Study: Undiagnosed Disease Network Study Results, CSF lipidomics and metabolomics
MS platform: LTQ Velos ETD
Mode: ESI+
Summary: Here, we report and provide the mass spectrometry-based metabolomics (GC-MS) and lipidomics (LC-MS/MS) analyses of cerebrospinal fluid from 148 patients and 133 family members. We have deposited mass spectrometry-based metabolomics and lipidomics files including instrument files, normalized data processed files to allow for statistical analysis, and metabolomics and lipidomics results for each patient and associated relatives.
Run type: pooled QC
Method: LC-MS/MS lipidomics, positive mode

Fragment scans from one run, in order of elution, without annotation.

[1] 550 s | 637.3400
165.0317 [4]
229.0998 [1]
239.0840 [1]
241.0634 [2]
297.1260 [4]
353.1889 [47]
354.1913 [1]
393.0875 [1]
525.1581 [2]
525.2241 [10]
581.2849 [60]
582.2911 [2]
637.3444 [100]

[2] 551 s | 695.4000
353.1883 [3]
581.2803 [14]
637.3432 [100]
695.3962 [60]

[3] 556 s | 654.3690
184.0291 [4]
280.3293 [3]
342.0963 [3]
409.3072 [3]
436.2186 [2]
469.3081 [2]
495.6911 [3]
511.2097 [2]
513.2269 [2]
521.3079 [3]
524.4194 [3]
548.0075 [3]
555.1105 [2]
567.0692 [3]
569.1756 [8]
570.1332 [2]
572.2547 [4]
576.4620 [2]
580.2482 [3]
591.5833 [8]
594.1263 [15]
595.0046 [5]
596.3921 [9]
597.2166 [4]
598.4228 [6]
599.4550 [5]
610.2800 [4]
611.1597 [3]
617.7787 [2]
618.7991 [3]
623.2766 [2]
628.9453 [2]
634.3630 [2]
636.4957 [19]
637.4213 [100]
645.0365 [3]

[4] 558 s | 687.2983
147.1172 [2]
189.1646 [1]
198.9928 [20]
239.0475 [2]
245.0947 [2]
275.0244 [2]
331.0868 [24]
387.1500 [68]
519.1113 [16]
575.1743 [79]
631.2368 [100]
687.2998 [23]

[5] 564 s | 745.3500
265.1400 [3]
313.1540 [4]
357.3367 [3]
383.3427 [3]
397.4375 [5]
441.2300 [4]
459.2720 [3]
463.4144 [5]
477.4382 [3]
527.2375 [3]
535.4200 [3]
585.6116 [3]
595.3263 [3]
599.3169 [3]
615.3719 [5]
627.2460 [4]
629.4886 [3]
655.5797 [3]
660.1789 [8]
661.1655 [3]
663.1169 [3]
667.2674 [3]
671.4963 [3]
683.4919 [8]
684.9318 [10]
685.6561 [18]
686.4714 [7]
687.4513 [7]
701.4868 [9]
702.5668 [4]
708.8700 [3]
710.3336 [3]
713.2111 [4]
726.9971 [19]
727.6557 [100]
728.6328 [58]

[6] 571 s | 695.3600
184.0269 [100]
185.0559 [13]
295.3116 [7]
353.2811 [6]
381.2269 [9]
409.4165 [7]
455.3034 [5]
457.0140 [13]
465.2280 [5]
477.3747 [5]
479.2814 [6]
491.3629 [6]
515.1190 [5]
549.5109 [4]
560.6223 [6]
565.4007 [9]
567.3266 [4]
575.4495 [6]
579.5067 [10]
607.5568 [9]
609.3484 [6]
610.4113 [6]
613.7421 [12]
620.8744 [5]
621.5565 [14]
633.7584 [5]
635.4982 [17]
636.8618 [8]
637.5334 [25]
639.4168 [7]
643.5454 [6]
659.2030 [13]
663.7749 [9]
677.4286 [20]
678.6071 [5]
686.4573 [6]

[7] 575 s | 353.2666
109.0848 [1]
111.0972 [1]
114.1401 [1]
123.1665 [2]
137.1305 [1]
167.2003 [1]
169.0996 [1]
171.1411 [1]
173.1936 [1]
179.1618 [1]
181.1314 [1]
191.1703 [1]
211.2247 [1]
218.1745 [1]
219.2625 [1]
220.1666 [1]
221.1890 [1]
223.1354 [1]
230.1657 [1]
235.2022 [1]
247.2386 [1]
249.1416 [1]
265.1702 [3]
279.2536 [1]
291.2344 [1]
293.0511 [3]
294.1921 [1]
295.1596 [2]
307.2084 [2]
309.2362 [1]
311.2932 [1]
317.2622 [2]
321.1147 [1]
334.2492 [1]
335.2527 [12]
353.2697 [100]

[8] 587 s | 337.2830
109.1172 [3]
123.0793 [4]
124.9610 [3]
169.1916 [3]
183.0509 [2]
223.1795 [2]
235.1487 [2]
237.1278 [2]
249.1831 [6]
262.2494 [100]
277.1098 [9]
279.2509 [6]
281.0841 [2]
291.1988 [6]
295.2161 [4]
301.2382 [7]
305.3251 [2]
309.2413 [2]
310.3211 [2]
319.2231 [38]
320.2232 [5]

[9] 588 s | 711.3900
133.0854 [13]
201.8754 [8]
297.2779 [10]
362.7403 [10]
369.1836 [100]
379.1668 [10]
447.1678 [26]
506.4986 [10]
544.2010 [9]
652.3638 [15]

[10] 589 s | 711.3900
369.2385 [9]
393.1816 [3]
410.9974 [4]
451.2615 [4]
467.3427 [6]
561.4343 [23]
565.2588 [6]
579.4008 [4]
581.3855 [4]
595.1041 [5]
608.2261 [4]
613.4401 [4]
621.2594 [4]
623.2060 [6]
626.0452 [9]
627.0639 [10]
629.3109 [4]
630.4319 [4]
635.0963 [11]
637.4153 [6]
638.4415 [4]
639.2066 [4]
650.5957 [6]
651.3744 [21]
652.4509 [22]
653.3210 [100]
667.1294 [12]
673.5524 [4]
675.3315 [11]
691.1978 [4]
692.7474 [6]
693.3894 [21]
694.3495 [14]
701.8447 [4]
702.8246 [22]
703.5835 [7]

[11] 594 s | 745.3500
177.1853 [6]
184.0736 [12]
234.1797 [5]
306.0103 [5]
337.7671 [6]
401.7402 [6]
575.1602 [22]
631.2379 [67]
636.6820 [6]
683.9694 [7]
687.2995 [100]
700.3440 [7]
701.6077 [6]
745.3491 [37]

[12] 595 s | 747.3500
472.3232 [1]
517.3041 [1]
526.9397 [1]
547.4579 [1]
562.2919 [2]
597.9311 [2]
617.3710 [2]
653.4412 [1]
687.4265 [16]
688.3524 [43]
689.3293 [100]
690.4186 [1]
703.6114 [2]
716.5168 [2]
728.3486 [2]
729.5836 [9]
730.7042 [3]
739.2029 [8]

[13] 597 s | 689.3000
147.1172 [2]
189.1640 [1]
198.9926 [8]
199.9966 [2]
200.9895 [15]
239.0474 [3]
245.0949 [2]
277.0213 [1]
331.0868 [5]
332.0903 [5]
333.0841 [20]
387.1499 [13]
388.1532 [16]
389.1469 [58]
519.1102 [2]
520.1152 [4]
521.1090 [14]
575.1746 [6]
576.1772 [23]
577.1718 [76]
631.2350 [4]
632.2402 [30]
633.2348 [100]
689.2984 [23]

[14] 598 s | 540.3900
104.1070 [36]
105.1103 [13]
125.0004 [1]
184.0736 [100]
185.0772 [33]
186.0779 [23]
258.1100 [1]
355.3258 [1]
356.3280 [1]
357.3264 [3]
522.3832 [11]
540.3934 [24]

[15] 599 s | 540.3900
184.0603 [24]
185.0318 [8]
186.0260 [4]
520.3999 [4]
521.4488 [45]
522.3888 [100]
523.3468 [5]

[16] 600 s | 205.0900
85.1207 [3]
95.1331 [4]
99.1355 [2]
111.0633 [3]
117.1458 [3]
119.1053 [2]
122.1306 [6]
123.1285 [8]
133.1245 [3]
135.1179 [8]
145.1142 [9]
146.9553 [27]
149.0552 [100]
161.0579 [23]
164.1874 [8]
175.1161 [6]
177.1859 [33]
187.1712 [63]
191.0244 [1]
194.1037 [2]
198.1155 [1]

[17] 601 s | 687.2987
147.1172 [2]
189.1643 [1]
198.9927 [20]
239.0471 [2]
245.0942 [2]
275.0236 [1]
331.0867 [23]
387.1498 [67]
519.1110 [15]
575.1740 [77]
631.2367 [100]
687.2996 [21]

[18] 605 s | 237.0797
97.0864 [1]
104.0771 [21]
105.1409 [5]
111.1388 [4]
118.0977 [2]
123.1481 [10]
124.9544 [5]
127.1186 [1]
138.1570 [7]
140.1363 [2]
151.1616 [7]
152.1873 [3]
153.1020 [2]
159.1428 [3]
160.1964 [1]
161.2090 [3]
166.1777 [1]
167.0892 [1]
171.1731 [3]
172.1213 [2]
173.1700 [3]
175.1301 [2]
177.2211 [20]
179.1631 [36]
181.0412 [3]
195.1939 [11]
196.0281 [3]
197.9817 [1]
205.1909 [3]
209.0450 [6]
219.2018 [100]
220.2597 [3]

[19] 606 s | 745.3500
184.1295 [3]
243.2172 [3]
253.2405 [2]
311.1651 [3]
357.3119 [7]
481.4050 [3]
503.3956 [5]
555.2532 [3]
584.8546 [2]
595.4694 [2]
615.4211 [5]
641.1794 [3]
657.3159 [4]
659.9514 [6]
660.5637 [5]
661.2085 [2]
663.5844 [2]
670.5472 [2]
671.4714 [3]
682.1257 [3]
683.0520 [3]
683.7137 [3]
684.6592 [6]
685.5185 [17]
686.4074 [8]
687.3350 [42]
688.2673 [3]
689.3987 [6]
701.3537 [10]
702.5471 [3]
709.4136 [5]
710.5745 [3]
715.1547 [3]
725.8151 [4]
727.4976 [100]
728.6558 [38]

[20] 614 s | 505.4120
91.0542 [60]
105.1058 [54]
108.0802 [67]
184.8504 [45]
267.0876 [40]
312.2895 [71]
350.0957 [51]
469.4028 [100]
487.4083 [69]

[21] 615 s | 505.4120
189.2043 [3]
219.2547 [3]
225.1857 [3]
329.2677 [5]
335.2865 [3]
343.3292 [3]
357.3629 [3]
363.4257 [5]
375.2810 [4]
385.2846 [3]
401.0860 [5]
402.1565 [3]
405.2808 [4]
407.1788 [5]
417.1319 [3]
420.1354 [4]
421.1225 [3]
425.4737 [3]
429.5218 [3]
431.2565 [8]
444.5398 [4]
445.3259 [18]
446.4707 [16]
447.4154 [100]
451.3745 [3]
459.1855 [5]
461.4626 [4]
469.4260 [23]
470.4962 [6]
473.3541 [5]
487.3947 [77]
488.2549 [45]
489.1289 [5]
497.0506 [23]
499.4890 [4]
500.3900 [3]

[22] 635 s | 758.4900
219.2124 [6]
281.0890 [14]
358.2908 [4]
372.3369 [5]
374.2969 [8]
421.3519 [4]
425.3967 [5]
429.2680 [8]
495.1326 [5]
503.2838 [10]
504.3321 [4]
505.2559 [47]
539.3767 [4]
553.4778 [4]
567.4584 [5]
620.4862 [6]
628.4987 [4]
646.4697 [8]
656.3772 [4]
669.5637 [4]
672.6989 [6]
673.3140 [14]
696.3313 [4]
698.8682 [54]
699.9369 [100]
701.1598 [48]
702.4263 [15]
705.2172 [10]
714.6010 [12]
720.3417 [7]
723.5091 [19]
739.8345 [12]
740.6706 [24]
741.6625 [25]
749.3805 [6]
753.1093 [8]

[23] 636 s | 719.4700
135.0810 [5]
136.0836 [3]
149.0967 [2]
150.1003 [2]
163.1487 [1]
184.0739 [24]
185.0772 [2]
191.1435 [44]
192.1469 [29]
193.1494 [5]
301.1411 [1]
357.1484 [1]
371.1640 [3]
372.9295 [1]
385.1792 [2]
551.1753 [10]
607.2382 [100]
663.3016 [27]

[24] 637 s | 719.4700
191.1291 [3]
192.1062 [2]
533.3390 [2]
534.3041 [2]
589.3794 [1]
590.3482 [2]
607.2228 [4]
644.7146 [1]
645.4391 [5]
646.3727 [17]
659.3647 [1]
661.4724 [1]
663.3244 [42]
700.8001 [4]
701.7274 [18]
702.4377 [100]

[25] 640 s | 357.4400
356.3508 [1]
356.4344 [12]
357.1479 [4]
357.4401 [100]

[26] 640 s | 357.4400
109.0388 [7]
127.1042 [6]
137.1068 [8]
169.0644 [6]
171.1886 [5]
175.2276 [5]
181.1170 [7]
183.2123 [6]
197.1693 [7]
209.2313 [13]
211.1423 [16]
213.2213 [7]
223.2705 [13]
225.1589 [16]
239.1007 [11]
247.2771 [5]
251.3016 [10]
253.1547 [4]
267.2129 [6]
269.2520 [16]
281.0385 [5]
282.0764 [5]
283.1884 [9]
291.1147 [5]
295.1671 [12]
297.1289 [26]
302.9303 [6]
311.3400 [14]
315.2930 [11]
321.2317 [10]
322.1659 [8]
325.2808 [6]
339.1427 [100]
340.4210 [8]
347.6501 [6]
348.7329 [6]

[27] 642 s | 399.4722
115.0597 [2]
137.0374 [2]
165.1792 [2]
181.1320 [2]
191.1088 [2]
195.1223 [2]
199.1237 [10]
209.1722 [2]
211.1774 [2]
225.1583 [3]
227.1844 [2]
251.1496 [2]
253.2273 [2]
255.2725 [8]
267.2361 [3]
269.1692 [3]
273.3383 [2]
281.2549 [3]
283.1999 [2]
285.0639 [1]
296.3141 [5]
299.1847 [84]
300.3190 [5]
311.3201 [100]
325.0720 [1]
337.0010 [2]
339.3990 [6]
340.7595 [3]
343.2964 [3]
353.3640 [7]
363.3019 [3]
367.0691 [2]
376.4372 [10]
381.2352 [23]
382.2039 [6]
383.3925 [2]

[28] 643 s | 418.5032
98.9755 [3]
114.9614 [1]
116.0532 [3]
117.0770 [4]
132.0109 [1]
357.4407 [11]
358.3177 [2]
358.3342 [3]
358.3592 [1]
358.3750 [2]
375.4469 [3]
376.4564 [100]
377.4598 [28]

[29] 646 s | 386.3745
123.0214 [10]
165.1123 [4]
179.0397 [3]
181.1255 [4]
197.1137 [9]
198.0274 [3]
225.0927 [3]
238.1250 [3]
239.1238 [3]
255.1746 [14]
256.2894 [6]
269.2158 [9]
273.0640 [3]
281.0922 [4]
283.2939 [3]
297.3361 [4]
298.3084 [3]
300.9789 [4]
312.2408 [4]
313.1617 [3]
323.2838 [5]
325.1699 [7]
326.1347 [11]
327.1818 [14]
328.2048 [7]
329.1299 [5]
330.2165 [7]
331.1957 [34]
340.2205 [9]
341.2424 [8]
343.1691 [3]
344.3646 [3]
350.0277 [8]
351.2253 [13]
368.1864 [48]
369.1388 [100]

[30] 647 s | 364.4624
115.0426 [4]
123.0855 [6]
155.1090 [100]
235.2712 [3]
239.2338 [5]
247.1333 [4]
251.1726 [4]
265.2022 [5]
277.2990 [14]
290.9529 [6]
301.3627 [3]
303.2508 [4]
304.2685 [6]
305.2015 [11]
307.1886 [5]
319.2513 [4]
323.1935 [13]
329.0945 [16]
346.2443 [27]
347.2684 [50]
348.1454 [4]
